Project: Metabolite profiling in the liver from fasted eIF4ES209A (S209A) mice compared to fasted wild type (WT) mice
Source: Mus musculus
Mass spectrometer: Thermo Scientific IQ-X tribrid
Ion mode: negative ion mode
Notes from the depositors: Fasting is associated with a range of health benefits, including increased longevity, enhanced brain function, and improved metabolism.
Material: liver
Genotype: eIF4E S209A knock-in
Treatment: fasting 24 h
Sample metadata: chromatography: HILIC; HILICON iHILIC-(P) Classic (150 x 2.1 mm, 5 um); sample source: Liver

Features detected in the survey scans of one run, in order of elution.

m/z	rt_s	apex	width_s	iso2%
189.034	186	2.7e4	9	-
173.082	186	2.7e4	20	-
325.156	186	2.6e4	16	-
158.082	186	2.6e4	12	-
327.181	186	2.5e4	14	-
243.087	186	2.4e4	15	-
265.148	186	2.2e4	20	-
292.130	186	2.1e4	11	-
155.046	186	2.1e4	12	-
83.014	186	2.1e4	40	-
146.046	186	2.1e4	85	-
124.007	186	1.9e4	15	-
222.077	186	1.9e4	12	-
252.088	186	1.8e4	9	-
149.046	186	1.7e4	12	-
208.986	186	1.7e4	26	-
307.103	186	1.6e4	9	-
210.150	186	1.6e4	9	-
261.044	186	1.6e4	12	-
386.182	186	1.5e4	37	-
138.941	186	1.5e4	10	-
136.943	186	1.5e4	40	-
146.025	186	1.4e4	29	-
254.103	186	1.4e4	17	-
109.004	186	1.4e4	40	-
326.197	186	1.3e4	14	-
231.042	186	1.3e4	35	-
260.129	186	1.3e4	16	-
203.056	186	1.3e4	29	-
303.072	186	1.3e4	20	-
432.118	186	1.3e4	9	-
112.999	186	1.2e4	20	-
337.906	186	1.2e4	13	-
196.098	186	1.2e4	18	-
250.037	186	1.1e4	29	-
102.020	186	1.1e4	38	-
194.119	186	1.1e4	26	-
189.077	186	1.1e4	17	-
351.218	186	1.1e4	14	-
140.035	186	1.0e4	24	-
160.949	186	1.0e4	21	-
355.098	186	9.6e3	18	-
306.171	186	9.3e3	34	-
171.052	186	9.0e3	15	-
181.087	186	8.9e3	12	-
85.029	187	1.2e5	21	-
244.130	187	1.2e5	12	-
117.019	187	1.0e5	10	-
74.991	187	9.9e4	18	-
602.311	187	9.5e4	18	-
80.965	187	9.3e4	110	-
248.973	187	8.5e4	15	-
238.108	187	8.2e4	31	-
102.056	187	7.8e4	37	-
281.248	187	6.6e4	16	-
100.986	187	6.3e4	37	-
306.076	187	4.7e4	16	-
76.970	187	4.7e4	18	-
185.045	187	3.8e4	40	-
130.087	187	3.8e4	20	-
116.960	187	3.5e4	75	-
200.056	187	3.5e4	9	-
199.061	187	3.3e4	32	-
111.009	187	3.3e4	54	-
221.030	187	3.3e4	10	-
398.196	187	2.9e4	9	-
303.233	187	2.8e4	15	-
167.017	187	2.8e4	9	-
277.119	187	2.3e4	13	-
77.014	187	2.2e4	16	-
346.056	187	2.1e4	37	-
343.130	187	2.1e4	10	-
209.091	187	2.1e4	12	-
293.176	187	2.0e4	18	-
363.177	187	2.0e4	13	-
393.188	187	2.0e4	12	-
114.902	187	1.9e4	87	-
110.036	187	1.9e4	20	-
381.203	187	1.8e4	15	-
211.061	187	1.7e4	21	-
641.090	187	1.7e4	18	-
133.051	187	1.6e4	9	-
418.187	187	1.6e4	18	-
399.180	187	1.5e4	9	-
394.092	187	1.5e4	6	-
246.057	187	1.4e4	23	-
146.028	187	1.4e4	6	-
270.101	187	1.3e4	19	-
118.993	187	1.3e4	40	-
516.202	187	1.2e4	15	-
237.091	187	1.2e4	12	-
226.108	187	1.2e4	29	-
330.171	187	1.2e4	13	-
308.057	187	1.1e4	18	-
179.071	187	1.1e4	18	-
266.089	187	1.1e4	17	-
133.066	187	1.1e4	77	-
145.014	187	1.1e4	21	-
167.054	187	1.1e4	18	-
376.116	187	1.0e4	6	-
